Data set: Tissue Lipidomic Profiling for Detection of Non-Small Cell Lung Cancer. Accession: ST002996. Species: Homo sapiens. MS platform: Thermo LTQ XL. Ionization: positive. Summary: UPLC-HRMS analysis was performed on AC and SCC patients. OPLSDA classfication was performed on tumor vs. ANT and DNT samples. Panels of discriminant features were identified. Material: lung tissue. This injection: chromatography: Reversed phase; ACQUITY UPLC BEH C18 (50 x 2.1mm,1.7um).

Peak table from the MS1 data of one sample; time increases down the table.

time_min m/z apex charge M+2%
5.00 122.081 2.7e7 - -
5.03 730.537 6.6e8 1 11
5.03 677.558 7.5e7 1 11
5.03 828.548 2.4e7 1 -
5.03 778.532 1.5e7 1 -
5.03 752.519 1.3e7 1 -
5.03 828.609 1.0e7 - -
5.05 806.569 1.3e9 1 15
5.05 337.273 1.1e8 1 3
5.05 758.559 1.1e8 - -
5.05 784.546 2.3e7 1 -
5.05 827.662 1.8e7 1 25
5.05 727.574 1.4e7 1 20
5.05 812.542 1.2e7 1 -
5.05 742.536 9.7e6 1 -
5.07 795.513 1.1e8 1 15
5.07 790.558 8.2e7 1 16
5.07 773.531 4.9e7 1 13
5.07 788.517 2.4e7 1 -
5.07 205.068 2.2e7 - -
5.07 769.499 1.4e7 1 -
5.07 747.514 1.2e7 - -
5.09 365.105 6.6e7 1 2
5.09 122.081 5.2e7 - -
5.09 845.529 2.0e7 1 20
5.09 755.519 1.7e7 - -
5.09 623.502 1.3e7 1 -
5.09 819.513 1.2e7 1 -
5.09 881.514 1.2e7 1 29
5.09 800.543 1.0e7 1 62
5.09 748.521 9.4e6 - -
5.11 339.289 1.2e8 1 -
5.11 369.351 6.0e7 1 4
5.11 599.503 5.8e7 1 11
5.11 876.558 3.2e7 1 21
5.11 840.573 2.8e7 1 -
5.11 738.506 2.7e7 1 -
5.11 750.540 1.6e7 1 -
5.11 859.532 1.5e7 1 -
5.11 821.529 1.3e7 1 -
5.13 780.553 5.3e8 1 -
5.13 387.289 2.0e7 1 -
5.13 838.558 1.1e7 1 -
5.13 823.545 9.3e6 1 -
5.15 756.554 9.1e8 1 -
5.15 842.589 6.2e7 1 -
5.15 184.073 6.0e7 1 -
5.15 766.537 3.1e7 1 -
5.15 759.562 2.1e7 - -
5.15 816.572 1.2e7 1 -
5.17 689.559 1.1e9 1 11
5.17 523.472 1.3e7 1 -
5.20 692.521 1.0e8 1 12
5.20 721.584 8.3e7 1 14
5.23 902.574 1.6e7 1 17
5.27 804.551 1.1e7 1 -
5.29 782.569 1.8e9 1 13
5.29 784.511 1.1e7 1 -
5.30 715.574 1.7e7 1 -
5.34 824.579 1.7e7 1 -
5.36 768.553 5.4e7 1 14
5.36 719.540 1.7e7 1 -
5.44 718.537 5.0e7 - -
5.44 764.521 1.9e7 - -
5.44 625.518 1.9e7 1 11
5.44 740.558 1.5e7 1 -
5.47 719.569 1.3e8 1 -
5.47 794.568 1.6e7 1 13
5.47 584.561 1.4e7 1 8
5.47 814.559 1.0e7 1 -
5.50 121.122 1.2e7 - -
5.52 607.391 9.7e6 1 12
5.54 766.572 1.2e7 1 8
5.56 760.512 1.4e7 1 14
5.60 744.553 9.3e7 1 13
5.60 790.575 2.3e7 1 -
5.64 586.438 1.6e7 1 11
5.66 575.503 2.8e7 1 11
5.66 121.122 1.3e7 1 -
5.69 806.569 6.5e8 1 24
5.69 544.457 2.5e8 1 7
5.69 549.412 2.6e7 1 8
5.69 565.386 1.2e7 1 8
5.73 740.522 2.4e7 1 -
5.73 355.284 1.8e7 1 -
5.74 832.584 9.5e7 1 16
5.74 770.568 3.7e7 1 12
5.74 764.558 3.5e7 1 -
5.74 601.518 3.4e7 1 10
5.74 790.559 1.8e7 - -
5.74 313.273 9.7e6 1 -
5.76 858.599 2.5e7 1 18
5.78 792.590 4.8e7 1 11
5.84 725.555 2.0e7 1 10
5.86 121.122 1.0e7 - -
5.88 706.538 5.4e8 1 11
5.88 339.289 2.6e7 1 -
5.88 703.638 2.1e7 - -
5.92 703.625 1.7e7 1 -
5.97 703.574 3.1e9 1 10
5.99 184.073 5.7e7 1 1
6.03 121.122 9.3e6 - -
6.07 536.503 1.2e7 1 -
6.08 862.623 1.8e7 1 18
6.08 518.493 9.4e6 1 -
6.17 782.569 1.4e9 1 -
6.17 729.589 3.9e7 1 14
6.19 748.527 1.6e7 1 20
6.21 121.122 9.3e6 - -
6.23 808.584 4.0e8 1 15
6.23 764.521 2.3e7 1 16
6.25 732.553 9.0e8 1 12
6.25 722.511 1.2e7 1 -
6.27 540.534 3.1e7 1 8
6.27 790.573 2.3e7 1 49
6.38 836.542 5.6e7 1 -
6.40 758.569 3.1e9 1 11
6.43 834.599 2.4e7 1 -
6.45 758.626 1.3e7 - -
6.55 784.585 8.2e8 1 13
6.60 787.593 2.4e7 - -
6.62 627.534 1.0e8 1 11
6.62 121.122 9.9e6 - -
6.64 705.590 4.3e8 1 11
6.64 887.563 3.4e7 1 20
6.64 551.503 2.6e7 1 8
6.66 904.590 8.2e7 1 18
6.68 818.605 1.7e7 1 -
6.72 740.521 9.0e7 1 -
6.72 690.542 1.1e7 1 -
6.74 762.527 2.8e7 1 -
6.79 577.518 6.9e7 1 9
6.79 766.537 5.2e7 1 13
6.83 766.574 5.6e8 1 -
6.83 720.553 1.7e8 1 12
6.88 717.590 9.2e7 1 11
6.88 121.122 1.0e7 - -
6.94 792.591 1.1e8 1 -
7.00 692.558 2.0e7 1 11
7.02 746.569 1.2e8 1 10
7.02 748.527 1.2e8 1 -
7.02 812.543 9.3e7 1 17
7.02 796.583 6.7e7 1 -
7.02 880.590 1.8e7 1 18
7.02 838.558 1.6e7 - -
7.04 716.522 1.3e8 1 11
7.04 716.558 2.9e7 1 -
7.04 774.542 2.2e7 - -
7.08 121.122 9.5e6 - -
7.16 768.590 7.1e8 1 -
7.16 742.537 1.6e8 1 11
7.19 610.184 2.6e7 1 40
7.19 775.547 1.8e7 1 -
7.21 742.574 2.5e8 1 -
7.23 794.605 6.5e8 1 13
7.23 603.534 6.3e7 - -
7.27 121.122 1.2e7 - -
7.29 604.537 2.7e7 - -
7.31 788.543 1.6e8 1 -
7.33 718.572 3.7e7 1 9
7.33 572.488 2.4e7 1 -
7.37 772.584 1.7e8 1 12
7.39 834.600 1.4e8 1 -
7.39 820.620 2.4e7 1 -
7.41 790.548 2.1e7 1 -
7.41 798.597 1.2e7 1 18
7.43 810.600 3.2e8 1 14
7.43 780.589 1.4e7 - -
7.54 744.589 3.6e8 1 12
7.56 836.613 5.2e7 1 -
7.58 663.453 7.6e8 1 11
7.58 680.480 2.5e8 1 11
7.58 770.604 2.0e8 1 8
7.58 721.506 2.3e7 1 76
7.58 327.078 1.8e7 1 -
7.58 719.605 1.7e7 1 10
7.62 724.527 7.4e8 1 12
7.62 750.542 1.5e8 1 13
7.62 121.122 9.7e6 - -
7.68 538.519 2.0e8 1 8
7.68 520.508 1.8e8 1 7
7.75 737.578 6.2e7 - -
7.75 734.501 1.8e7 1 -
7.81 734.569 3.1e9 1 11
7.85 734.624 1.8e7 1 -
7.85 738.581 9.9e6 - -
7.94 838.557 1.4e7 1 -
7.96 814.558 3.4e7 1 16
7.98 731.605 1.6e8 1 12
8.00 763.594 4.3e7 1 -
8.02 760.658 1.1e7 1 -
8.02 760.642 1.0e7 1 -
8.06 760.585 1.8e9 1 12
8.08 810.600 4.7e8 - -
8.13 700.527 3.0e7 1 15
8.13 760.512 1.0e7 1 -
8.15 811.603 2.4e8 - -
8.17 758.623 1.3e7 1 -
8.23 757.621 2.6e7 - -
8.23 783.637 1.5e7 1 13
8.25 793.555 9.2e6 - -
8.33 840.574 6.0e7 1 19
8.40 790.612 9.5e6 - -
8.42 786.524 1.3e7 - -
8.44 786.661 9.2e6 - -
8.48 786.601 2.1e9 1 13
8.54 865.580 9.9e6 1 19
8.56 540.535 2.4e7 1 9
8.56 727.545 1.4e7 1 -
8.58 809.652 2.2e7 1 -
8.58 882.605 1.6e7 1 16
8.63 759.572 1.6e7 - -
8.65 782.568 1.2e7 - -
8.67 738.543 4.2e7 1 -
8.67 692.521 1.4e7 - -
8.67 579.534 1.3e7 1 11
8.67 704.578 1.2e7 1 -
8.67 820.621 1.2e7 1 -
8.69 796.620 6.8e7 1 15
8.77 733.621 6.5e7 1 13
8.77 719.541 5.4e7 1 5
8.77 822.636 3.1e7 1 14
8.81 605.550 5.6e7 1 10
8.83 718.538 1.2e8 - -
8.88 718.574 3.7e8 1 -
8.90 768.553 3.7e8 1 13
9.00 744.589 1.7e8 1 -
9.00 748.584 1.5e8 1 12
9.00 794.606 7.6e7 1 -
9.00 836.616 2.0e7 1 -
9.08 790.559 3.8e8 1 13
9.08 812.615 2.8e8 1 14
9.08 684.202 1.7e7 1 53
9.11 745.622 2.4e7 - -
9.17 774.600 1.1e8 1 12
9.17 776.558 5.8e7 1 -
9.25 121.122 9.2e6 - -
9.29 720.590 4.8e8 1 -
9.31 744.553 2.4e8 1 8
9.34 722.596 5.5e7 1 -
9.36 634.540 1.2e7 - -
9.38 746.605 5.7e8 1 12
9.38 886.668 1.6e8 - -
9.38 888.674 2.9e7 1 -
9.44 887.671 9.2e7 - -
9.44 829.678 2.3e7 - -
9.44 816.574 1.8e7 - -
9.44 823.639 1.4e7 - -
9.46 796.621 2.7e8 1 -
9.46 746.558 1.5e7 - -
9.46 121.122 1.1e7 - -
9.52 830.682 1.2e7 - -
9.54 770.605 4.6e7 1 -
9.54 798.628 3.8e7 - -
9.54 746.561 1.3e7 - -
9.58 121.122 1.2e7 - -
9.59 660.555 1.1e7 - -
9.59 801.617 1.1e7 - -
9.59 775.632 9.1e6 1 -
9.61 703.574 2.8e7 - -
9.67 800.614 2.4e7 - -
9.67 848.652 1.6e7 - -
9.69 758.569 3.3e7 - -
9.69 827.663 1.0e7 1 -
9.71 838.631 1.4e8 1 17
9.77 794.568 2.3e7 1 -
9.77 799.634 9.9e6 - -
9.85 772.621 1.5e8 1 11
9.85 770.568 6.1e7 1 -
9.85 676.527 2.2e7 - -
9.86 610.540 2.0e7 1 -
9.94 778.573 5.0e7 - -
9.98 121.122 1.1e7 - -
10.00 779.577 2.4e7 - -
10.02 752.559 8.5e8 1 13
10.02 636.556 1.6e7 1 12
10.04 702.543 3.6e8 1 11
10.08 732.555 1.4e7 1 -
10.15 566.550 3.2e7 1 9
10.19 548.540 2.5e7 1 -
10.23 762.601 1.2e9 1 13
10.35 759.637 4.9e8 1 13
10.42 788.617 1.5e9 1 13
10.42 728.558 8.2e7 1 -
10.50 788.693 1.0e7 1 -
10.54 811.669 6.5e8 - -
10.54 796.584 6.7e7 - -
10.54 798.591 1.1e7 - -
10.54 788.540 9.9e6 1 -
10.58 184.073 3.5e7 - -
10.65 812.671 3.5e8 - -
10.65 797.588 3.4e7 - -
10.67 785.653 2.0e8 1 14
10.67 121.122 1.2e7 - -
10.67 734.604 1.1e7 1 15
10.69 798.635 1.4e7 1 -
10.73 730.569 1.3e7 - -
10.79 778.574 4.1e7 - -
10.79 816.637 1.3e7 - -
10.87 815.634 4.4e7 - -
10.87 779.577 2.2e7 - -
10.87 121.122 1.3e7 - -
10.87 823.639 9.2e6 - -
10.92 814.631 8.7e7 - -
10.92 822.636 1.6e7 - -
11.06 720.553 1.9e7 1 13
11.06 121.122 1.5e7 - -
11.06 837.683 1.4e7 1 18
11.08 755.575 2.5e7 - -
11.12 736.575 1.6e7 1 -
11.14 716.558 2.1e7 1 -
11.14 766.574 1.2e7 - -
11.16 840.646 1.1e7 1 -
11.24 731.606 1.1e7 1 -
11.26 746.570 6.5e8 1 12
11.26 605.549 2.6e7 - -
11.31 606.553 1.1e7 1 7
11.35 824.652 6.3e7 1 14
11.39 761.652 1.0e8 1 13
11.41 845.609 2.8e7 1 -
11.47 844.605 5.3e7 - -
11.47 772.584 2.2e7 1 -
11.51 799.668 1.6e8 1 14
11.51 746.605 6.5e7 1 -
11.57 813.683 1.4e8 1 14
11.57 121.122 1.4e7 - -
11.59 773.624 1.6e7 - -
11.61 818.590 6.7e7 1 15
11.61 776.615 2.1e7 1 15
11.64 772.620 4.8e7 - -
11.64 121.122 1.4e7 - -
11.70 831.694 1.8e8 1 15
11.70 773.653 1.2e8 1 14
11.78 802.630 1.9e7 1 15
11.80 780.590 2.1e8 1 -
11.80 825.683 2.4e7 - -
11.82 759.222 1.9e7 - -
11.82 121.122 1.5e7 - -
11.86 805.678 2.5e7 1 16
11.86 760.220 1.6e7 1 -
11.86 826.688 1.5e7 1 -
11.88 758.221 2.7e7 - -
11.96 748.621 2.8e8 1 -
12.04 850.668 3.0e7 - -
12.09 851.671 1.7e7 - -
12.17 829.678 5.2e7 1 -
12.17 341.305 3.1e7 1 -
12.17 645.544 2.5e7 1 15
12.19 662.571 3.6e8 1 11
12.19 774.634 1.3e8 1 13
12.19 668.530 2.2e7 1 -
12.21 824.652 7.1e7 1 -
12.25 683.500 1.4e7 1 -
12.29 667.526 4.6e7 - -
12.29 612.556 1.4e7 1 10
12.29 804.667 9.1e6 - -
12.31 782.603 4.3e7 1 14
12.35 876.683 4.2e7 1 20
12.35 617.511 1.0e7 1 11
12.37 803.664 1.8e7 - -
12.43 384.347 1.1e7 - -
12.53 338.341 2.4e7 1 -
12.53 663.453 1.0e7 - -
12.55 704.558 3.6e7 1 -
12.59 826.664 2.8e7 1 -
12.59 806.605 1.3e7 - -
12.61 1135.790 9.9e6 1 -
12.73 730.574 2.7e8 1 12
12.73 800.650 3.5e7 1 -
12.73 1134.787 1.5e7 - -
12.73 647.576 1.0e7 1 -
12.74 369.351 1.5e7 - -
12.74 698.608 1.1e7 1 -
12.76 121.122 1.6e7 - -
12.82 643.526 1.4e7 1 -
12.84 638.571 4.0e7 1 11
12.84 756.589 2.0e7 1 13
12.86 852.682 1.7e7 1 19
12.86 1108.771 9.6e6 - -
12.91 835.665 2.7e7 1 16
12.97 813.747 1.5e7 - -
13.08 813.684 2.7e9 1 -
13.18 790.631 4.0e7 1 14
13.18 121.122 1.3e7 - -
13.25 972.733 1.2e7 1 -
13.29 787.669 1.6e9 1 -
13.29 594.582 1.6e7 1 10
13.29 576.571 9.3e6 1 -
13.31 839.699 7.1e7 1 -
13.31 816.647 2.3e7 1 16
13.33 646.613 5.8e7 1 -
13.33 121.122 1.6e7 - -
13.37 620.597 1.8e7 1 -
13.37 602.586 1.2e7 1 -
13.39 628.602 3.0e7 1 -
13.39 664.586 1.1e7 1 12
13.44 842.662 1.2e7 1 17
13.46 810.681 2.5e7 - -
13.46 662.570 1.5e7 1 -
13.46 800.615 1.2e7 1 17
